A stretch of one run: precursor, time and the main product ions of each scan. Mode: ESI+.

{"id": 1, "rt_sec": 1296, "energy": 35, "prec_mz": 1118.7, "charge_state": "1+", "mz_values": [794.9, 816.5, 860.3, 902.1, 964.5, 1060.4, 1082.3, 1091.5], "intensity_values": [45, 33, 16, 38, 100, 92, 28, 40]}

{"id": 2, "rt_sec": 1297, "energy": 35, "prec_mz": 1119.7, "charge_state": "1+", "mz_values": [520.5, 686.3, 750.5, 796.1, 877.8, 895.4, 936.2, 940.1, 957.4, 967.0, 1083.4, 1091.8], "intensity_values": [9, 65, 36, 100, 26, 51, 20, 29, 22, 17, 42, 82]}

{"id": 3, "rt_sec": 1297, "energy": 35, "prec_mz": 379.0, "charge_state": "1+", "mz_values": [310.0, 311.0], "intensity_values": [28, 100]}

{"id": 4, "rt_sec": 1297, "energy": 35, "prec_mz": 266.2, "mz_values": [137.2, 138.1, 140.1, 166.1, 167.2, 174.0, 202.0, 230.0, 237.9, 238.9, 248.3, 249.2, 250.1, 251.0], "intensity_values": [2, 3, 3, 14, 3, 10, 55, 3, 100, 5, 6, 5, 8, 13]}

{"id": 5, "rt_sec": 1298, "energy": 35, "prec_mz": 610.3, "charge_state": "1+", "mz_values": [195.1, 236.2, 365.2, 366.2, 368.2, 369.2, 397.2, 398.2, 436.0, 437.1, 448.2, 449.2, 577.3, 578.3], "intensity_values": [14, 8, 12, 4, 11, 3, 97, 31, 14, 4, 100, 29, 20, 11]}

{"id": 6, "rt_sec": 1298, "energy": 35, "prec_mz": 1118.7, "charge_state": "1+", "mz_values": [339.3, 667.6, 877.8, 976.5, 1100.4], "intensity_values": [56, 38, 58, 15, 100]}

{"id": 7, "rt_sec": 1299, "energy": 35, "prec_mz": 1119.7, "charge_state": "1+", "mz_values": [584.5, 640.4, 691.7, 772.4, 775.2, 972.3, 1002.1, 1059.9, 1075.7], "intensity_values": [14, 15, 25, 42, 19, 59, 100, 44, 17]}

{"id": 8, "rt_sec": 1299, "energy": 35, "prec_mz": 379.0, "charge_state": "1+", "mz_values": [310.0, 311.0], "intensity_values": [29, 100]}

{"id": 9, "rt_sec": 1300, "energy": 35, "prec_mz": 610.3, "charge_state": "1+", "mz_values": [195.1, 236.3, 365.2, 366.3, 368.2, 369.3, 397.2, 398.2, 434.2, 436.1, 448.2, 449.2, 577.3, 578.3], "intensity_values": [15, 7, 11, 5, 12, 3, 100, 25, 3, 14, 98, 23, 23, 8]}

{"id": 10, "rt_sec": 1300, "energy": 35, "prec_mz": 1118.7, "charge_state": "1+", "mz_values": [544.4, 589.4, 664.5, 666.1, 852.4, 894.3, 1100.6], "intensity_values": [9, 100, 34, 40, 30, 28, 62]}

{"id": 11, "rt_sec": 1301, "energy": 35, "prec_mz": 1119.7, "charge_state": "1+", "mz_values": [570.5, 776.4, 895.3, 896.5, 1001.2, 1002.5, 1060.2, 1067.3, 1083.4], "intensity_values": [15, 17, 13, 39, 100, 75, 31, 19, 37]}

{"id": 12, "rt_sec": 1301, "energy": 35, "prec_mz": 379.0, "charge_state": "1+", "mz_values": [310.0, 311.0], "intensity_values": [31, 100]}

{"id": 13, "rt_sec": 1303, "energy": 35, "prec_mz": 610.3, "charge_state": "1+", "mz_values": [195.1, 236.2, 365.2, 366.2, 368.1, 397.3, 398.3, 436.1, 437.1, 448.2, 449.2, 577.3, 578.3, 592.3], "intensity_values": [15, 8, 13, 5, 12, 100, 28, 13, 4, 99, 26, 22, 10, 3]}

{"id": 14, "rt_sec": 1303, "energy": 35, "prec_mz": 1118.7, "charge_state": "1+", "mz_values": [500.5, 892.2, 938.2, 1003.3, 1089.9, 1100.4], "intensity_values": [14, 20, 14, 100, 96, 29]}

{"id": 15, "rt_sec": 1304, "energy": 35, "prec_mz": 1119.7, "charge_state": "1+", "mz_values": [653.2, 877.8, 1038.1, 1101.4], "intensity_values": [27, 8, 100, 20]}

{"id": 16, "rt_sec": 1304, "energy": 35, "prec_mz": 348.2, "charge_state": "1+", "mz_values": [139.1, 157.2, 158.2, 174.1, 175.2, 201.2, 256.2, 273.2, 288.2, 299.3, 300.2, 317.1, 330.2, 331.2], "intensity_values": [2, 2, 4, 17, 4, 35, 3, 52, 7, 4, 2, 100, 70, 49]}

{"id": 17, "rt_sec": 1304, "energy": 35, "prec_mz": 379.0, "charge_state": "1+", "mz_values": [310.0, 311.0], "intensity_values": [38, 100]}

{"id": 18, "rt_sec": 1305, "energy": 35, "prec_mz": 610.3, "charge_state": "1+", "mz_values": [195.2, 236.2, 365.2, 366.3, 368.2, 397.3, 398.3, 434.2, 436.2, 448.2, 449.3, 577.3, 578.3, 592.2], "intensity_values": [15, 8, 12, 4, 10, 100, 22, 3, 14, 99, 23, 21, 9, 4]}

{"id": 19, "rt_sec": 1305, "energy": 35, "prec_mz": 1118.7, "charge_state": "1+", "mz_values": [887.1, 956.2, 1091.7, 1100.2, 1101.0, 1118.9], "intensity_values": [65, 82, 52, 100, 25, 16]}

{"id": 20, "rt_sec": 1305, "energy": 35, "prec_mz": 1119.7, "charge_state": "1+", "mz_values": [673.9, 768.7, 816.5, 962.7, 982.5, 987.7, 1001.8, 1015.5, 1061.1, 1087.1, 1089.9, 1092.9, 1099.1, 1101.2], "intensity_values": [14, 25, 47, 45, 18, 14, 55, 57, 15, 85, 34, 100, 16, 86]}

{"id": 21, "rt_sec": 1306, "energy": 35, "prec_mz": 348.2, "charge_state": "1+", "mz_values": [139.2, 157.2, 158.3, 174.1, 175.2, 201.1, 272.2, 273.2, 288.1, 300.2, 313.1, 317.2, 330.2, 331.1], "intensity_values": [3, 3, 6, 15, 4, 38, 2, 52, 8, 3, 4, 100, 72, 49]}

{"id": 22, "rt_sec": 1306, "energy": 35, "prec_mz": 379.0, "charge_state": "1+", "mz_values": [310.0, 311.0], "intensity_values": [30, 100]}

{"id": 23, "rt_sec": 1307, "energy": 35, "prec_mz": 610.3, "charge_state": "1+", "mz_values": [195.1, 236.2, 365.3, 366.2, 368.2, 369.3, 397.2, 398.2, 436.1, 448.2, 449.2, 577.2, 578.2, 592.3], "intensity_values": [15, 8, 12, 5, 11, 4, 100, 30, 12, 98, 29, 23, 12, 4]}

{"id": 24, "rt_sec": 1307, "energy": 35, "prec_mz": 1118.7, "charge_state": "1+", "mz_values": [956.4, 1053.1], "intensity_values": [100, 76]}

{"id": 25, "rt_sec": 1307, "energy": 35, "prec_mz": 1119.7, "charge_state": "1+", "mz_values": [609.5, 737.3, 789.5, 807.6, 835.5, 893.5, 957.1, 1002.1, 1033.0, 1076.3, 1092.9], "intensity_values": [56, 35, 21, 28, 55, 20, 86, 100, 94, 42, 33]}

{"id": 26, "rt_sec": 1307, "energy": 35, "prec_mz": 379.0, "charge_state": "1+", "mz_values": [310.0, 310.9], "intensity_values": [30, 100]}

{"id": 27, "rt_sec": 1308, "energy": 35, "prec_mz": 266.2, "mz_values": [138.1, 166.0, 167.1, 174.2, 195.2, 202.0, 203.1, 223.1, 230.3, 238.1, 239.1, 249.0, 250.0, 251.0], "intensity_values": [5, 10, 5, 7, 3, 48, 2, 5, 2, 100, 5, 78, 7, 34]}

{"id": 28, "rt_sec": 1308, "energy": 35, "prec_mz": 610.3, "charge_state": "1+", "mz_values": [195.1, 236.2, 365.2, 366.2, 368.2, 369.3, 397.2, 398.2, 436.2, 437.2, 448.2, 449.2, 577.3, 578.3], "intensity_values": [15, 7, 12, 5, 11, 3, 100, 28, 11, 4, 95, 25, 24, 11]}

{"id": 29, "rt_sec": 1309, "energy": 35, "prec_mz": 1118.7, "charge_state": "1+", "mz_values": [486.1, 493.3, 600.2, 951.0, 989.6, 1027.0, 1050.3, 1100.3, 1101.2, 1101.9], "intensity_values": [100, 38, 42, 23, 46, 95, 13, 72, 55, 7]}

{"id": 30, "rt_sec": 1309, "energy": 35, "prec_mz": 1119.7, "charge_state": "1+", "mz_values": [727.2, 766.6, 779.4, 929.1, 955.9, 973.4, 1101.2], "intensity_values": [14, 100, 15, 44, 18, 48, 43]}

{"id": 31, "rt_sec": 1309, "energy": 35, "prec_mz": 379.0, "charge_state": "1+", "mz_values": [310.0, 311.0], "intensity_values": [40, 100]}

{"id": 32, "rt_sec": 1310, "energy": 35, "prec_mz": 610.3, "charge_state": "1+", "mz_values": [195.2, 236.3, 365.3, 366.3, 368.2, 397.3, 398.3, 434.2, 436.1, 448.2, 449.2, 577.3, 578.3, 592.3], "intensity_values": [15, 8, 11, 5, 11, 97, 28, 3, 16, 100, 25, 21, 10, 3]}

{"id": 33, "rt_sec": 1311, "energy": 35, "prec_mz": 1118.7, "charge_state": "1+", "mz_values": [622.7, 647.4, 680.1, 681.1, 887.9, 938.2, 945.8, 953.3, 956.3, 1016.0, 1100.8], "intensity_values": [40, 54, 23, 62, 100, 52, 61, 65, 23, 55, 28]}

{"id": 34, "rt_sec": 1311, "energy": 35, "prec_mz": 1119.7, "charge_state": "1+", "mz_values": [666.0, 763.4, 810.2, 828.0, 877.6, 903.3, 907.6, 1069.6, 1091.0, 1091.6, 1101.5], "intensity_values": [19, 13, 47, 31, 97, 32, 33, 100, 19, 30, 46]}

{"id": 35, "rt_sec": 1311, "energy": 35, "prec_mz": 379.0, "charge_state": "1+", "mz_values": [310.1, 311.0], "intensity_values": [42, 100]}

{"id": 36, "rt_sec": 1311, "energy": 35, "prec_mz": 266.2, "mz_values": [166.0, 167.0, 174.2, 175.1, 202.0, 203.2, 221.0, 223.1, 225.0, 237.9, 248.1, 249.2, 250.2, 251.1], "intensity_values": [17, 9, 8, 5, 54, 4, 5, 4, 4, 100, 7, 22, 6, 31]}

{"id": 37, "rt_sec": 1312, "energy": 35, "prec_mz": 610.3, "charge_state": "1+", "mz_values": [195.2, 236.1, 365.3, 366.3, 368.2, 369.2, 397.3, 398.4, 436.1, 437.2, 448.2, 449.2, 577.3, 578.4], "intensity_values": [16, 8, 14, 6, 10, 3, 97, 31, 14, 3, 100, 29, 23, 9]}

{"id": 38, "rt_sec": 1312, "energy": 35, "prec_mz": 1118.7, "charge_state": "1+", "mz_values": [455.2, 468.4, 791.1, 892.6, 956.4, 1082.1, 1100.4, 1118.6], "intensity_values": [62, 36, 32, 26, 11, 100, 65, 20]}

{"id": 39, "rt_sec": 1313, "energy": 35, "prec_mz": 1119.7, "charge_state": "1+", "mz_values": [776.4, 852.7, 895.3, 958.3, 972.8, 979.7, 1028.6, 1032.9, 1065.3, 1083.2, 1087.4, 1101.3], "intensity_values": [35, 14, 55, 55, 58, 63, 69, 17, 100, 36, 47, 73]}

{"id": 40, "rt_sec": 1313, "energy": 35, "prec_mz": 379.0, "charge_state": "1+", "mz_values": [310.0, 311.0], "intensity_values": [39, 100]}

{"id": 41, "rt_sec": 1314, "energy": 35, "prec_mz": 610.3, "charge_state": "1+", "mz_values": [195.1, 224.2, 236.2, 365.2, 366.3, 368.2, 397.2, 398.4, 436.2, 448.3, 449.3, 577.3, 578.3, 592.3], "intensity_values": [13, 3, 7, 11, 5, 11, 98, 24, 16, 100, 23, 23, 8, 4]}

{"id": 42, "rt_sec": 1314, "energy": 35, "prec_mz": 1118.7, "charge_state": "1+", "mz_values": [575.1, 688.6, 907.4, 1086.6, 1100.4], "intensity_values": [28, 40, 18, 74, 100]}

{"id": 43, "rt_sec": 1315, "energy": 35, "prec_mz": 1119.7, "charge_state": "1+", "mz_values": [452.2, 758.4, 777.4, 819.3, 869.2, 957.3, 1057.7, 1064.5, 1082.4, 1083.4, 1091.7, 1101.2], "intensity_values": [54, 15, 11, 49, 43, 12, 82, 24, 8, 100, 44, 55]}

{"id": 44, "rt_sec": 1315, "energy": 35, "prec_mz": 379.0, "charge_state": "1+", "mz_values": [310.0, 311.0], "intensity_values": [32, 100]}

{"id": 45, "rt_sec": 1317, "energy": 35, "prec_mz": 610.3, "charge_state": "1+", "mz_values": [195.2, 224.2, 236.2, 365.2, 366.3, 368.2, 397.3, 398.3, 436.1, 448.2, 449.2, 577.3, 578.3, 592.3], "intensity_values": [14, 3, 7, 11, 5, 11, 97, 24, 15, 100, 23, 24, 9, 4]}

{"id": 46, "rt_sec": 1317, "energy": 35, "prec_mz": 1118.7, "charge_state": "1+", "mz_values": [920.3, 1043.0, 1060.6, 1064.3], "intensity_values": [37, 100, 43, 19]}

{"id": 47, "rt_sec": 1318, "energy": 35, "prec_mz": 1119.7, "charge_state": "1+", "mz_values": [440.1, 634.4, 914.2, 917.5, 923.4, 945.6, 956.6, 962.8, 1033.5, 1061.4, 1091.7, 1101.4], "intensity_values": [25, 73, 10, 66, 82, 43, 42, 58, 17, 33, 47, 100]}

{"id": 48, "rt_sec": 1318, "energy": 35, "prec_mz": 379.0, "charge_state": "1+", "mz_values": [310.0, 311.0], "intensity_values": [33, 100]}

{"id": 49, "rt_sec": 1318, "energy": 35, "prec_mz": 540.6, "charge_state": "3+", "mz_values": [405.3, 407.6, 412.3, 415.1, 444.3, 451.7, 460.0, 483.8, 511.1, 522.5, 541.0, 558.9, 626.5, 736.3], "intensity_values": [10, 10, 11, 11, 18, 13, 12, 14, 10, 48, 11, 16, 17, 100]}

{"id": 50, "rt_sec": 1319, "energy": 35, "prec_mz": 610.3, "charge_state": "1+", "mz_values": [195.2, 236.1, 365.2, 366.2, 368.1, 397.2, 398.3, 436.1, 437.3, 448.2, 449.3, 577.3, 578.3, 591.2], "intensity_values": [17, 7, 12, 5, 10, 97, 28, 15, 4, 100, 22, 25, 9, 3]}

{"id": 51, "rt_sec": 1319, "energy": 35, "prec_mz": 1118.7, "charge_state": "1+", "mz_values": [377.5, 602.3, 667.4, 776.4, 874.3, 883.4, 938.3, 990.5, 992.7, 1059.0, 1060.0, 1064.4, 1082.8], "intensity_values": [30, 36, 36, 71, 22, 34, 100, 20, 87, 65, 13, 26, 50]}

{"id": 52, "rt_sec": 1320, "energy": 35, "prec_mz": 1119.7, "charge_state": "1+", "mz_values": [428.1, 465.2, 584.2, 618.4, 767.4, 902.8, 932.7, 1033.8, 1081.5, 1101.3], "intensity_values": [17, 23, 18, 77, 9, 43, 21, 36, 100, 40]}

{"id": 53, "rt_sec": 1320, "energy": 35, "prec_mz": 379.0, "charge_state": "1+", "mz_values": [310.0, 311.0], "intensity_values": [30, 100]}

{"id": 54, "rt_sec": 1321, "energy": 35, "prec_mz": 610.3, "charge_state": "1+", "mz_values": [195.2, 236.1, 365.3, 366.4, 368.1, 369.2, 397.3, 398.3, 436.2, 437.2, 448.2, 449.2, 577.2, 578.3], "intensity_values": [13, 8, 11, 5, 10, 5, 87, 38, 12, 4, 100, 35, 18, 13]}

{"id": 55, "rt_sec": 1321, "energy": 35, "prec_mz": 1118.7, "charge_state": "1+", "mz_values": [500.3, 608.5, 716.2, 794.3, 808.2, 829.3, 912.7, 938.0, 951.8, 1059.6], "intensity_values": [32, 13, 27, 17, 23, 100, 74, 20, 23, 27]}

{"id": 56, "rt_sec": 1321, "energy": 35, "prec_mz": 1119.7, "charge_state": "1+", "mz_values": [408.1, 691.5, 911.0, 957.6, 965.0, 1008.5, 1033.9, 1055.4, 1082.8, 1101.6], "intensity_values": [7, 18, 8, 26, 9, 53, 100, 61, 13, 39]}

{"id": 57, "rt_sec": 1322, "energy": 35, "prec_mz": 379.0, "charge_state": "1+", "mz_values": [310.0, 310.9], "intensity_values": [30, 100]}

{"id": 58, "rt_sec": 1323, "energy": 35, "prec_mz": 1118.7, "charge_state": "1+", "mz_values": [500.5, 719.5, 758.3, 815.8, 834.0, 877.4, 907.7, 1059.8, 1082.1, 1086.5, 1088.3, 1101.0], "intensity_values": [28, 29, 15, 22, 20, 20, 46, 22, 76, 100, 28, 25]}

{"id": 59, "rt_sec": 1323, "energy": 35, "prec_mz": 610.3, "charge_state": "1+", "mz_values": [195.1, 236.2, 365.3, 366.2, 368.2, 369.2, 397.3, 398.3, 436.1, 437.2, 448.2, 449.3, 577.3, 578.4], "intensity_values": [16, 8, 12, 6, 14, 5, 100, 33, 14, 4, 98, 34, 22, 10]}

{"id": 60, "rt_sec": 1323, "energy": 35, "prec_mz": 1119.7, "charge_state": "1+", "mz_values": [674.0, 751.1, 813.8, 877.4, 1052.2, 1101.4], "intensity_values": [38, 27, 22, 14, 100, 51]}

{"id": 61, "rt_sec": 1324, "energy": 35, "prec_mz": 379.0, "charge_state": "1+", "mz_values": [310.0, 311.0], "intensity_values": [32, 100]}

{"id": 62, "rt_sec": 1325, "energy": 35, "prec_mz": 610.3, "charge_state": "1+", "mz_values": [195.1, 236.2, 365.3, 366.2, 368.2, 397.3, 398.2, 436.1, 437.2, 448.2, 449.3, 577.3, 578.4, 592.3], "intensity_values": [18, 7, 13, 5, 11, 99, 29, 14, 4, 100, 28, 23, 9, 3]}

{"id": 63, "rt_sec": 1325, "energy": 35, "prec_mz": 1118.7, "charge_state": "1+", "mz_values": [894.3, 910.7, 956.4, 974.8, 981.5, 987.4, 998.0, 1013.4, 1047.6, 1089.7], "intensity_values": [10, 57, 14, 12, 100, 30, 22, 46, 26, 43]}

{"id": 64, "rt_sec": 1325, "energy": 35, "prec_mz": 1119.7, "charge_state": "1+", "mz_values": [601.3, 627.4, 751.6, 810.4, 828.3, 928.5, 935.5, 939.3, 972.5, 1008.7, 1038.4, 1039.3, 1066.2, 1091.9], "intensity_values": [24, 38, 37, 53, 12, 20, 25, 32, 52, 21, 100, 18, 46, 23]}

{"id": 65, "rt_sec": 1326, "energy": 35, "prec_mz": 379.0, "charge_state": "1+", "mz_values": [309.9, 310.9], "intensity_values": [33, 100]}

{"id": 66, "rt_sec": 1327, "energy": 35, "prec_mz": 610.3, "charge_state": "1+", "mz_values": [195.2, 236.2, 365.2, 366.3, 368.2, 397.2, 398.2, 436.1, 437.2, 448.2, 449.2, 577.3, 578.3, 592.3], "intensity_values": [13, 7, 11, 6, 10, 97, 28, 15, 4, 100, 28, 24, 11, 3]}

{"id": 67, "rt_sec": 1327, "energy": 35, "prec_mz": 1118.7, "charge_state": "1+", "mz_values": [509.0, 741.2, 796.2], "intensity_values": [54, 63, 100]}

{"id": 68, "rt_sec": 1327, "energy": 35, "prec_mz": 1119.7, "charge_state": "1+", "mz_values": [367.0, 529.1, 774.3, 851.6, 853.3, 953.5, 1036.7, 1092.3], "intensity_values": [25, 56, 22, 60, 32, 19, 100, 97]}

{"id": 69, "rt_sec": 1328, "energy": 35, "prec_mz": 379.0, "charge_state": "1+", "mz_values": [310.0, 311.0], "intensity_values": [33, 100]}

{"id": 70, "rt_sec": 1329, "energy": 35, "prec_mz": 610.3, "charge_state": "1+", "mz_values": [174.1, 195.1, 224.3, 236.1, 365.2, 366.2, 368.2, 397.2, 398.2, 436.2, 448.2, 449.3, 577.3, 578.3], "intensity_values": [3, 17, 4, 8, 12, 5, 10, 100, 28, 13, 100, 29, 23, 11]}

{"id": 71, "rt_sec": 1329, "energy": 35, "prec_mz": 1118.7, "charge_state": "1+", "mz_values": [763.5, 865.3, 938.4, 987.7, 1011.0, 1075.5, 1101.4], "intensity_values": [28, 62, 21, 24, 21, 39, 100]}

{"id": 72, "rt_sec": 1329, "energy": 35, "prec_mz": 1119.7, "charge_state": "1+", "mz_values": [707.5, 861.2, 863.0, 927.3, 990.4, 1005.7, 1073.1, 1078.0, 1089.7, 1091.9], "intensity_values": [53, 40, 22, 54, 83, 94, 79, 100, 20, 55]}

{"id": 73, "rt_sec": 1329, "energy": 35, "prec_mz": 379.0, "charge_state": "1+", "mz_values": [310.0, 311.0], "intensity_values": [32, 100]}

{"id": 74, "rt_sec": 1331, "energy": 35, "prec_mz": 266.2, "mz_values": [136.2, 166.0, 167.1, 174.1, 202.0, 203.0, 221.9, 238.0, 239.1, 248.4, 249.2, 250.6, 251.2, 257.1], "intensity_values": [3, 13, 9, 10, 53, 4, 6, 100, 4, 7, 13, 14, 15, 4]}

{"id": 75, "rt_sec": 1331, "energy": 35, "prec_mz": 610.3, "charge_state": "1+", "mz_values": [195.1, 236.1, 365.2, 366.3, 368.3, 369.2, 397.2, 398.3, 436.2, 437.3, 448.2, 449.2, 577.3, 578.3], "intensity_values": [18, 9, 14, 6, 13, 4, 97, 48, 14, 6, 100, 46, 23, 17]}

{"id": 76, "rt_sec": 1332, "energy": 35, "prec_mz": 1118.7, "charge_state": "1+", "mz_values": [647.3, 685.4, 692.2, 794.4, 894.3, 988.2, 1059.3, 1078.4, 1080.8], "intensity_values": [100, 54, 23, 60, 55, 22, 37, 89, 79]}

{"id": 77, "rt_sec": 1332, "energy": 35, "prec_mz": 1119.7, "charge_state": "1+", "mz_values": [613.9, 615.9, 666.3, 770.5, 853.1, 906.3, 921.2, 922.1, 1001.5, 1022.5, 1083.5, 1086.5], "intensity_values": [22, 76, 100, 30, 72, 45, 45, 37, 22, 16, 72, 54]}

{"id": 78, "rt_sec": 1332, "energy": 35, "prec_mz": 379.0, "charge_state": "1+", "mz_values": [310.0, 311.0], "intensity_values": [35, 100]}

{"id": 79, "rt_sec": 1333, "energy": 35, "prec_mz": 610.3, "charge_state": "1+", "mz_values": [195.1, 236.2, 365.2, 366.2, 368.2, 397.2, 398.3, 434.1, 436.1, 448.2, 449.2, 577.3, 578.3, 591.3], "intensity_values": [14, 8, 11, 5, 10, 100, 23, 4, 13, 94, 21, 24, 8, 3]}

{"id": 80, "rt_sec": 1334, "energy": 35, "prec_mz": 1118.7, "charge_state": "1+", "mz_values": [502.3, 641.4, 671.1, 794.8, 893.4, 917.8, 919.5, 936.6, 1038.5], "intensity_values": [36, 100, 43, 26, 75, 38, 33, 53, 24]}

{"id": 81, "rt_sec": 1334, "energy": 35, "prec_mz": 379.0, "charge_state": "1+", "mz_values": [310.0, 311.0], "intensity_values": [32, 100]}

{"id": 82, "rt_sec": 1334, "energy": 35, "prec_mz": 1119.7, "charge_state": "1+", "mz_values": [498.9, 521.1, 525.3, 574.3, 671.4, 710.3, 836.4, 848.5, 893.1, 916.5, 1050.5, 1062.1, 1083.2, 1087.3], "intensity_values": [52, 46, 30, 42, 23, 29, 26, 39, 12, 20, 76, 88, 36, 100]}

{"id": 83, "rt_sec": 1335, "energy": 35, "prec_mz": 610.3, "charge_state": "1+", "mz_values": [195.2, 236.1, 365.2, 366.3, 368.2, 397.2, 398.2, 434.2, 436.2, 437.2, 448.2, 449.3, 577.3, 578.3], "intensity_values": [17, 7, 12, 5, 13, 95, 29, 4, 14, 4, 100, 28, 22, 10]}

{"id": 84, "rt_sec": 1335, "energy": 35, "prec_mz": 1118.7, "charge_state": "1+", "mz_values": [397.0, 611.4, 654.0, 893.3, 894.2, 991.9, 1091.6, 1100.0], "intensity_values": [28, 33, 37, 7, 100, 12, 21, 15]}

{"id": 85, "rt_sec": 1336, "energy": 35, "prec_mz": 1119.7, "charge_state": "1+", "mz_values": [738.1, 771.4, 799.5, 800.3, 893.4, 895.3, 939.6, 1055.7, 1091.6], "intensity_values": [9, 38, 47, 48, 20, 33, 27, 17, 100]}

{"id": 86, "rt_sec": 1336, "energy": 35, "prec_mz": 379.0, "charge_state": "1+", "mz_values": [310.0, 311.0], "intensity_values": [30, 100]}

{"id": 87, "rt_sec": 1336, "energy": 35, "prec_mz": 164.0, "mz_values": [56.1, 61.1, 73.1, 76.1, 84.2, 87.1, 104.1, 105.1, 121.1], "intensity_values": [2, 5, 7, 7, 12, 3, 35, 100, 11]}

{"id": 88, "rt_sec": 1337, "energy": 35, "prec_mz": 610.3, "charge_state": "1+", "mz_values": [195.1, 224.2, 236.2, 365.2, 366.2, 368.1, 397.3, 398.3, 436.1, 437.2, 448.2, 449.3, 577.3, 578.3], "intensity_values": [16, 3, 7, 12, 4, 10, 100, 25, 16, 3, 99, 23, 23, 10]}

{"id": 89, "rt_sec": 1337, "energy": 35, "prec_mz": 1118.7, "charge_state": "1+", "mz_values": [458.6, 496.1, 717.9, 819.2, 833.8, 890.9, 893.2, 894.4, 956.2, 1037.2, 1061.3, 1062.0, 1082.3, 1100.7], "intensity_values": [7, 20, 10, 25, 100, 13, 41, 32, 46, 19, 29, 18, 42, 65]}

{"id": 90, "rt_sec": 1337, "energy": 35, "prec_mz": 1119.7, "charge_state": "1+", "mz_values": [668.2, 779.4, 841.8, 875.1, 894.0, 935.5, 939.2, 985.3, 1023.5, 1035.5, 1101.4], "intensity_values": [78, 37, 55, 27, 48, 16, 22, 14, 25, 16, 100]}

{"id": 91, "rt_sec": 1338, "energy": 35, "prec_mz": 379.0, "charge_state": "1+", "mz_values": [310.0, 311.0], "intensity_values": [32, 100]}
